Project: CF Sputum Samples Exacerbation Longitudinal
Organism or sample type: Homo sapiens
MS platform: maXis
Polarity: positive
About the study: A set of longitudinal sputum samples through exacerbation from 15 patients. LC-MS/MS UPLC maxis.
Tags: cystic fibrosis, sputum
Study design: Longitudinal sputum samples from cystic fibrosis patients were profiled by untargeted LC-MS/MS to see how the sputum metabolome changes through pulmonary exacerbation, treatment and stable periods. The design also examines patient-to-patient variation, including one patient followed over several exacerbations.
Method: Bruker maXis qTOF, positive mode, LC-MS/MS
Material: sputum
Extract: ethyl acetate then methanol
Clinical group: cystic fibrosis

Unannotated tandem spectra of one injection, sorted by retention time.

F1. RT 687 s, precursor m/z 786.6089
122.1007:15 127.0865:16 184.0755:100 226.9523:30 230.9266:15 242.9405:14 243.9422:22 255.9520:15 270.9799:26 310.1446:13 311.9401:16 362.9298:33 362.9709:13 366.1971:19 378.9122:13 412.9153:15 443.9284:24 447.9138:19 506.8291:17 512.8732:14 768.5910:13 786.6138:19

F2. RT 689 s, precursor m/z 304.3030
91.0558:66 100.0768:100 212.2394:66 246.1582:68 261.1360:98 289.1673:76 302.1946:65

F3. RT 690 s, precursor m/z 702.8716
158.9651:17 184.0732:4 203.0582:4 208.9480:3 210.9955:4 226.9548:100 227.9564:11 242.9339:3 294.9422:8 337.2849:4 339.2935:3 351.1330:4 361.9365:4 362.9324:28 374.1306:3 398.8665:4 420.9123:4 430.9202:17 499.9128:3 627.5627:3 634.5269:4 634.8628:3

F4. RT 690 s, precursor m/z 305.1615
91.0617:66 92.0594:36 135.0695:47 212.2393:80 305.1631:100

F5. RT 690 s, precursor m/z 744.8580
135.0071:33 158.9659:35 184.0750:80 216.9252:30 226.9563:60 265.9655:62 298.9238:34 336.9289:100 404.9172:66 406.9507:36 420.8882:31 430.9228:71 472.9101:65 474.9568:57 495.0389:31 537.9060:35 540.8987:90 567.9186:34 608.8716:60 608.9423:34 683.5207:34 742.5837:69

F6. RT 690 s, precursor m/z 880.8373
158.9647:30 217.1086:66 226.9544:100 228.9650:26 336.7943:25 362.9325:39 472.9014:25 474.9419:30 540.8825:40 540.9151:30 566.8823:26 605.9001:34 608.8864:71 692.8431:25 722.3391:25 743.5725:26 744.8423:25 763.8589:24 810.5481:33 810.6077:27 814.3119:24 826.7909:28

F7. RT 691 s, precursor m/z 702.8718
158.9667:16 169.0836:4 177.0898:4 226.9539:100 227.9559:8 228.9686:4 244.9201:4 265.9596:5 294.9448:10 297.1407:3 337.2764:5 362.9338:31 381.3054:4 430.9207:8 434.9035:4 441.3116:3 498.8987:4 542.5270:4 635.3793:4 638.8065:4 659.6407:4 699.9541:3

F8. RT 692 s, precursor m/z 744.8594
175.0353:37 184.0762:82 201.1315:41 226.9562:98 227.9542:33 265.9865:56 336.9299:32 341.3053:39 362.9242:50 401.9375:100 404.9185:59 469.9272:78 472.9118:78 474.9473:51 538.9358:34 540.8980:53 542.9350:54 585.5493:39 609.8708:36 632.9086:39 670.3514:36 742.5870:85

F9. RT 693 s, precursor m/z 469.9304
129.9873:100 130.9861:29 132.9890:47 151.9735:29 158.9684:28 197.9771:30 200.9562:30 202.9930:35 226.9487:7 241.9300:34 244.9793:19 265.1488:22 265.9700:26 282.3181:41 293.1336:16 296.3248:22 312.8879:17 333.2318:22 410.3553:21 453.1928:31 467.1785:14 467.5356:19

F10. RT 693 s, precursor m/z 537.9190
123.0449:17 129.9882:66 150.1317:12 158.9684:12 162.9439:14 183.1365:14 190.9752:18 197.9763:29 198.9809:12 200.9548:100 200.9932:12 226.9574:33 230.9387:14 266.9667:15 282.3240:22 293.1473:12 311.0004:14 329.2367:15 336.9241:12 337.8616:12 492.5491:13 535.6052:17

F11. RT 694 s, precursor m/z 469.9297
119.0077:34 123.0846:50 129.9893:100 132.9638:35 132.9867:31 173.0792:32 197.9817:45 200.9565:48 208.1031:36 225.1116:38 226.9427:29 237.9716:40 259.1170:28 261.8826:27 265.1099:41 265.9672:34 266.9667:29 275.1282:27 312.8668:29 314.0895:45 370.8734:31 467.5486:43

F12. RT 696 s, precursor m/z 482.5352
116.0519:9 129.9881:8 140.9587:10 150.1268:9 158.9694:10 208.9480:11 212.9804:11 226.9457:9 230.9287:10 254.2869:43 255.2997:10 258.2789:30 282.0774:8 283.3288:11 286.3116:10 371.1732:8 371.2414:9 380.4315:10 464.5197:26 465.5215:9 480.5562:9 482.5349:100

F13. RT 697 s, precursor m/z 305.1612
91.0558:68 181.0150:41 184.0750:31 186.9972:36 212.2432:48 224.2137:49 239.0412:32 284.0193:45 290.1835:46 305.1635:100

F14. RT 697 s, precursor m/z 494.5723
135.0048:5 158.9659:5 173.1264:6 179.0683:3 211.0945:8 226.9487:8 240.9713:4 242.2918:5 243.0394:3 269.1335:4 270.3199:5 270.9682:3 280.9087:4 282.3147:3 285.1440:4 307.1866:6 357.1477:3 413.1175:4 438.3273:4 463.2766:3 491.9486:3 494.5711:100

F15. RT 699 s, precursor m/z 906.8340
150.1292:14 226.9529:46 265.9628:10 270.9747:11 294.9425:32 362.9336:44 363.9362:14 364.9432:14 430.9220:100 431.9231:13 498.9053:44 499.9359:19 563.4266:11 566.8945:31 621.8325:11 634.8932:30 669.8156:11 704.9175:11 706.8686:12 767.8739:12 768.5880:21 774.5724:12

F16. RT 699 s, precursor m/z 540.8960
129.9893:23 158.9633:46 197.9800:50 200.9565:85 202.9930:17 226.9536:17 239.0936:22 257.0771:21 265.9658:100 268.9604:19 270.9808:24 323.1551:22 336.9280:57 401.9329:19 446.9106:23 471.1876:21 491.2602:18 497.2864:20 501.4625:18 538.6021:17 539.2715:19 539.3068:17

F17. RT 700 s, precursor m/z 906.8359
106.9522:8 134.0238:8 175.1301:8 197.9744:8 210.0830:12 226.9551:36 336.9331:8 362.9326:38 430.9160:100 431.9266:18 467.1097:9 498.9100:32 566.8823:13 566.9025:8 588.9831:8 634.8748:10 702.8834:8 709.5378:14 747.2456:9 750.7750:9 768.6100:19 808.5861:11

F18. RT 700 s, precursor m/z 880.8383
150.1244:21 197.9800:21 226.9536:100 265.9855:24 270.9762:19 271.9781:24 284.9122:38 339.9610:20 362.9140:23 401.9289:21 404.9189:29 406.9598:27 430.9206:57 446.8937:22 472.9029:25 537.9117:36 566.9056:28 608.9111:26 676.8773:25 678.9127:39 743.5488:19 878.5936:19

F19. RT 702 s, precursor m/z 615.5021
106.9522:12 135.0048:11 153.1682:11 158.9593:30 200.9573:13 226.9555:16 243.9556:17 251.1353:13 259.1202:17 270.9813:13 283.2652:16 298.9101:11 320.8730:12 329.2439:12 335.2512:14 338.9196:11 343.1867:17 363.2970:16 534.1094:14 577.4054:14 612.4565:16 615.5070:100

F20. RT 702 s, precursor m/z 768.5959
108.0789:8 129.9904:6 146.9856:9 158.9651:7 169.1949:6 184.0741:8 226.9546:100 294.9460:27 362.9333:58 363.9460:7 381.3131:5 425.2350:6 430.9166:29 445.2125:6 463.2937:6 556.8701:7 627.5378:6 683.3523:7 709.5134:11 710.8160:6 715.2800:6 766.6420:7

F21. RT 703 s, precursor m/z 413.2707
140.1565:52 140.9584:41 150.1321:100 151.0426:33 151.1331:33 158.9608:37 171.0066:33 189.0138:24 190.0248:28 237.1128:23 347.2171:41 385.1312:22

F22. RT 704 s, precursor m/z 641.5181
135.0057:25 150.1341:26 158.9709:33 197.0849:26 200.9594:30 203.9951:32 226.9514:59 243.9338:33 243.9556:28 298.9169:29 304.9478:30 336.9245:26 350.9988:36 362.9254:34 367.1803:26 371.1647:37 418.2625:34 437.1948:27 484.5476:29 540.6096:27 558.3269:25 641.5144:100

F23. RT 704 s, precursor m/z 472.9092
120.8843:32 129.9856:49 135.0023:75 158.9647:100 197.9791:43 198.9753:36 200.9567:58 201.9509:31 205.1394:45 226.9656:35 234.8901:32 239.1212:28 256.1271:50 267.1683:41 267.9724:29 270.9682:53 312.3285:39 315.8874:29 413.2712:35 429.2911:31 431.1404:43 471.3373:48

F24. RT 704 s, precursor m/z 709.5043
64.9001:24 90.9780:20 158.9671:25 216.9223:41 218.9260:20 218.9878:19 226.9537:33 319.2281:28 325.2247:25 336.9295:24 362.9408:21 372.9574:20 439.1616:22 507.4431:27 570.3922:23 640.5518:23 641.5203:100 641.5757:22 642.5211:64 643.5137:29 663.4799:20 665.4960:22

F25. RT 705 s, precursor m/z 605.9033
90.9816:15 130.9907:12 158.9666:13 191.0357:17 197.9741:23 200.9545:100 226.9546:29 256.2705:12 265.9652:55 266.0115:13 266.8529:12 282.3193:36 300.9056:15 336.9268:14 362.9329:12 404.8668:14 520.5865:13 539.3979:12 570.7773:12 603.4094:14 603.4233:20 604.4031:13

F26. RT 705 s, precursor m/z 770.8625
134.1044:9 184.0756:33 218.9230:7 226.9543:100 239.9683:8 265.9758:13 294.9425:27 362.9318:61 363.9290:12 430.9179:44 431.9263:11 563.5435:11 564.5515:8 570.8771:10 638.8757:8 703.8875:7 709.5231:27 710.5247:21 712.5182:7 768.5947:29 768.8117:7 769.1152:7

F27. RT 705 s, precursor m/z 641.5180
129.9926:19 130.9725:21 168.0397:28 200.9526:37 226.8618:17 226.9098:25 226.9529:36 239.1212:21 255.2838:17 283.3355:18 294.9423:17 355.9077:17 368.1343:26 369.0092:26 373.3457:18 405.4757:18 437.1781:17 528.8378:19 540.9012:18 630.7426:18 638.6694:18 641.5173:100

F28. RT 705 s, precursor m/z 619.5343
129.0482:21 129.9868:23 158.9633:20 200.9518:47 218.9230:23 226.9507:68 227.9662:27 234.9054:29 284.3112:27 287.0089:23 296.3282:21 298.9224:30 301.0161:21 324.9320:22 366.9058:20 366.9362:21 398.0998:22 439.1653:26 465.2362:22 540.0286:29 616.6523:21 619.5332:100

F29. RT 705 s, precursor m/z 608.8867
129.1250:11 132.9936:11 135.0038:18 158.9633:25 200.9548:100 226.9512:26 265.9648:22 266.9634:10 267.9633:13 268.3130:11 268.9637:10 270.9829:38 282.3214:23 336.9238:15 398.8943:12 408.4466:10 443.9452:11 447.1799:10 496.5544:11 520.5900:16 563.3605:12 606.4310:16

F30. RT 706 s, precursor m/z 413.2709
124.0802:44 150.1301:100 158.9734:46 265.2590:44 265.9628:41 297.2822:52 301.1456:31 325.2083:22 348.2636:29 371.2414:39

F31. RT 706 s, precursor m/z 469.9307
129.9882:69 131.9925:49 158.9633:49 172.1118:39 175.9660:24 194.1261:35 195.1396:47 196.1027:48 197.9762:100 198.9708:35 200.9544:90 230.9326:26 243.1294:42 265.9791:74 267.1000:47 274.9532:26 329.1826:24 368.2870:35 399.2084:38 403.3065:34 436.4835:32 467.2517:26

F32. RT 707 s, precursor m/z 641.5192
120.9916:37 158.9622:100 163.0746:43 174.9379:34 215.0446:34 226.9569:63 239.0874:37 242.9402:42 283.2686:34 300.9125:41 304.9722:37 352.1182:39 352.9066:30 425.0217:33 456.1804:34 461.1458:34 516.9873:39 521.2314:32 585.5204:39 639.3134:30 639.5217:53 641.5171:95

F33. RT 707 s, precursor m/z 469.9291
90.9742:24 129.9872:100 130.0426:16 137.0683:48 158.9687:57 197.9774:31 200.9573:78 226.9487:22 239.9621:21 251.0974:35 265.9705:27 275.1282:24 385.1546:19 398.8864:36 406.8193:18 408.2214:30 425.3253:14 450.3334:14 467.2689:19 468.2201:12

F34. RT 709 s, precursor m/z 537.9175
107.0489:18 123.0449:14 129.9900:58 150.1292:13 173.1185:16 194.0901:13 197.9746:25 199.0371:14 200.9530:100 213.1169:12 226.9595:16 231.0687:17 240.0947:20 265.9641:19 266.9732:18 282.2913:11 293.1507:16 355.0747:20 403.8343:14 434.8925:15 476.8942:21 504.3679:18

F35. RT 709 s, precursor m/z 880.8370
158.9659:71 217.1088:100 226.9566:95 242.9277:49 362.9333:46 469.9097:60 472.9150:50 474.9621:51 537.9315:81 542.9118:55 566.9016:61 575.2458:54 583.1727:48 605.9042:50 608.8806:94 609.8511:47 610.9170:52 676.8729:99 701.3290:54 746.8987:57 770.8604:58 809.9052:56

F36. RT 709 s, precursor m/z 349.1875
129.9926:28 148.0346:19 225.1684:5 249.1397:10 264.1451:21 333.1555:15 349.1903:100

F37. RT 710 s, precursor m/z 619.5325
135.0025:18 151.1356:17 158.9661:19 230.9235:21 244.9762:17 265.9641:27 270.9837:30 277.0163:20 285.2751:17 286.0151:23 298.9101:17 336.9361:25 341.3034:23 363.2899:44 409.1709:17 512.8281:19 530.8442:17 567.0746:16 597.8452:21 616.4553:17 616.5129:23 619.5333:100

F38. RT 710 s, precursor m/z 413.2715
135.1089:33 150.1304:100 152.1109:21 153.1042:9 162.9374:28 189.0193:37 279.2035:29 284.8887:24 301.1508:26 343.1451:73 371.1801:12 394.2415:25 397.2465:23 411.2982:28 411.3598:35

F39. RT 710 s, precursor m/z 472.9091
110.0283:22 129.9910:35 130.9952:25 132.9900:29 135.0037:97 146.1231:23 156.9399:26 172.1144:22 197.9772:20 200.9555:100 201.9565:17 203.0695:21 221.1252:17 228.9619:25 265.1391:28 269.0779:17 285.1440:29 431.2148:14 445.2125:15 464.1594:18 471.3311:20 471.3954:21

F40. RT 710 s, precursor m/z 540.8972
129.9900:13 131.0545:8 135.0034:20 158.9645:9 196.1222:8 197.9789:18 200.9538:100 202.0046:9 202.9504:8 208.9538:7 226.9554:17 233.1183:10 239.0936:11 249.1617:7 270.9879:15 298.9169:9 315.9156:8 336.9285:13 421.8642:7 425.2556:8 458.1250:7 538.3560:9

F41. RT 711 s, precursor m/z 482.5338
158.9630:10 180.1031:15 190.9257:11 211.0360:10 218.1140:11 230.2437:13 230.9266:11 240.2798:11 254.2827:28 255.1217:10 282.3202:11 283.3188:12 301.1508:11 310.3514:14 324.3654:11 344.8662:12 413.2672:13 436.4793:11 464.5198:15 465.5263:11 480.2770:11 482.5342:100

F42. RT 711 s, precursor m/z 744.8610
135.0021:28 184.0745:26 197.0865:39 226.9536:68 265.9671:48 270.9815:27 336.9366:54 338.9306:30 401.9528:39 402.9389:44 404.9168:66 469.9330:67 472.9098:100 474.9522:37 537.9121:35 540.8946:44 542.9254:35 565.5686:28 619.5171:35 683.5258:30 742.5813:69 742.6891:39

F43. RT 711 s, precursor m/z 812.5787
150.1302:100 151.1299:13 184.0753:15 200.9510:19 208.0031:14 226.9530:11 265.9676:11 336.9316:17 401.9381:15 404.9231:16 406.9674:9 430.9229:13 469.9308:18 472.9064:15 472.9474:8 474.9448:20 488.9691:8 540.8962:12 742.5762:9 749.5172:13 809.5876:11 810.6021:15

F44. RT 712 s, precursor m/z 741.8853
148.9878:39 150.1341:39 158.9684:34 184.0737:32 197.9679:33 200.9547:100 226.9547:72 262.9497:31 265.9626:58 294.9449:32 336.9291:98 337.1377:32 362.9238:61 404.9212:53 472.8133:30 472.8935:63 473.9001:33 537.4973:31 653.9335:31 683.5087:76 684.5135:47 704.5582:31

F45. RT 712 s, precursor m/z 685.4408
158.9628:14 200.9537:10 202.9958:10 226.9519:34 227.9572:18 271.1287:11 331.2294:13 401.9488:10 402.9429:10 415.1141:12 434.9008:9 447.9124:10 466.2327:12 469.9227:14 477.3115:11 549.8805:10 615.5048:27 616.5037:13 619.5337:62 620.5449:19 683.4521:22 685.4393:100

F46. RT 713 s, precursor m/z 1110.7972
226.9576:61 228.9650:38 242.9277:55 270.9831:52 271.9847:34 362.9342:43 397.2029:34 404.9349:37 429.2829:37 498.9019:40 615.5063:57 634.8882:78 659.2064:45 702.8707:80 706.8527:45 768.6022:100 786.8783:34 836.5851:53 837.5956:36 927.7889:43 961.2377:36 1002.6570:34

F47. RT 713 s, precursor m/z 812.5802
135.0117:8 135.1030:13 150.1299:100 151.1332:26 158.9685:10 184.0748:20 200.9509:7 226.9549:20 265.9682:9 336.9309:24 338.9585:7 404.9389:9 460.1036:7 469.9394:11 472.9067:13 537.8922:7 540.8913:11 742.5623:10 749.5300:11 753.5150:8 809.5703:10 810.5672:10

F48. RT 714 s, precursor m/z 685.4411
150.1328:26 200.9567:20 226.9525:43 236.1454:20 270.9747:17 284.9021:18 299.1544:17 304.9791:19 327.0916:17 336.9331:17 362.9385:17 410.9442:19 424.8699:23 486.9074:18 592.6595:17 615.5010:100 616.4991:31 619.5345:45 620.5228:27 621.4802:18 639.3184:20 685.4399:87

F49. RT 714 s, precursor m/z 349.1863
215.1847:16 308.1466:25 349.1869:100

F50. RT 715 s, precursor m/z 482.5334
167.0711:14 230.9356:14 254.2882:47 255.2870:13 258.2801:23 259.2836:11 265.0775:12 265.9628:13 276.9435:13 282.3068:18 301.1369:16 302.9459:10 323.1873:12 324.3511:15 366.4218:14 373.1727:15 413.2723:18 420.2144:14 464.5297:11 465.5427:18 466.5507:16 482.5376:100

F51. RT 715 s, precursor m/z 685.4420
135.0002:15 158.9625:19 200.9537:29 226.9559:30 242.9308:17 274.1421:14 276.9931:16 298.0230:17 336.9247:16 352.9066:15 424.8740:16 436.9243:19 484.3768:17 556.8466:26 574.8784:14 609.3254:15 615.4963:40 616.5041:36 617.5186:20 619.5306:24 619.5914:16 685.4351:100

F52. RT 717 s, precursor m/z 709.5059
195.0951:16 209.0861:16 226.9548:55 242.9326:22 243.9471:18 265.9531:16 301.0195:16 304.9535:19 329.2522:19 336.9295:16 362.9357:16 437.8608:18 447.9394:16 482.5652:18 565.5686:18 579.3246:15 608.4268:16 625.6099:23 641.5207:100 642.5234:58 643.5286:20 663.4460:17

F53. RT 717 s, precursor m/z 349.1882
123.0868:36 172.0335:23 243.3032:3 349.1880:100

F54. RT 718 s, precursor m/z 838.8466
106.9522:7 135.0009:8 158.9664:10 226.9558:54 227.9602:9 228.9589:9 256.9559:7 265.9693:7 294.9431:18 362.9300:59 430.9178:100 431.9243:13 498.9080:15 559.5173:7 566.8706:13 566.9067:29 626.8550:7 634.9129:8 667.4638:7 768.5891:16 769.5840:12 835.6853:7

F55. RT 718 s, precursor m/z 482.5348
133.1038:13 142.9433:9 162.9450:9 216.9282:17 226.9607:11 232.9360:9 243.0456:10 254.2898:20 255.2933:12 258.2827:26 301.1335:13 325.3698:12 380.4145:11 393.1833:11 408.4748:10 413.2597:9 441.3032:10 450.5319:14 464.5235:21 477.1985:11 479.4269:11 482.5357:100

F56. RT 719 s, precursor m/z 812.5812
146.9857:18 150.1295:100 151.1332:18 158.9646:17 184.0771:25 185.0862:12 200.9568:54 207.9969:23 226.9550:33 228.9710:11 270.9791:26 294.9422:12 336.9319:33 362.9292:14 404.9183:18 430.9326:17 465.2448:12 472.9166:15 518.9667:11 742.5756:13 750.4969:12 808.9540:11

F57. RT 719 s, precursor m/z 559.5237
135.0058:6 158.9619:5 191.0687:4 216.9285:4 217.9259:5 226.9523:19 230.9568:6 233.1153:5 243.9431:5 270.9780:5 282.1643:4 285.0701:4 294.9423:5 362.9291:4 366.9172:5 420.8552:5 421.3412:6 435.9016:4 445.1831:4 472.9215:4 557.3748:4 559.5235:100

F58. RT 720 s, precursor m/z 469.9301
129.9899:100 130.0834:4 132.0200:18 132.9867:25 158.9645:29 185.1241:27 197.9772:26 200.9523:21 209.0804:19 232.9391:26 238.1160:32 264.9252:31 265.9613:17 297.3431:21 309.1360:28 330.8927:20 343.1609:18 348.1597:19 398.8705:16

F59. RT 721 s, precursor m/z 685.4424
135.0055:24 150.1346:32 158.9672:29 179.1110:23 218.9319:20 226.9523:62 235.1464:20 242.9215:24 255.1566:24 279.0838:24 291.2286:26 329.1067:22 352.8917:22 362.9367:26 369.9312:21 404.9348:21 412.1540:24 617.5125:22 620.4140:23 681.0340:21 683.3523:23 685.4407:100

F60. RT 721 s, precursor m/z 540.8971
129.9890:25 130.0108:10 131.9902:12 135.0036:25 153.0598:12 158.9628:11 177.0871:13 197.9744:14 198.9950:13 200.9539:100 201.0158:10 205.0453:9 226.9547:22 265.9665:12 266.9781:14 269.0747:11 270.9805:30 283.3238:10 426.1219:11 458.2315:11 472.7917:13 539.2823:9

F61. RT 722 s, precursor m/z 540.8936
90.9780:13 129.9877:54 135.0029:48 135.0233:14 158.9678:20 198.9809:15 200.9542:100 202.9873:14 226.9482:32 227.9512:14 265.9636:40 268.9652:12 270.9838:17 283.2902:18 284.2944:13 293.1813:16 300.3190:13 338.9819:23 359.1552:27 413.2632:26 475.3135:17 502.2962:14

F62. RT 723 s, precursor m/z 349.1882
135.0950:17 267.0837:15 347.2134:20 349.1878:100

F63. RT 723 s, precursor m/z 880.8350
129.9858:31 217.1099:49 226.9542:100 227.0027:29 265.9628:47 270.9771:43 392.9386:35 430.9114:32 469.9341:48 472.9070:46 537.9219:47 540.8909:45 566.9033:38 605.9088:42 608.8825:64 609.8832:31 676.8823:60 742.5901:31 747.3163:37 822.7672:32 845.7424:32 878.5837:39
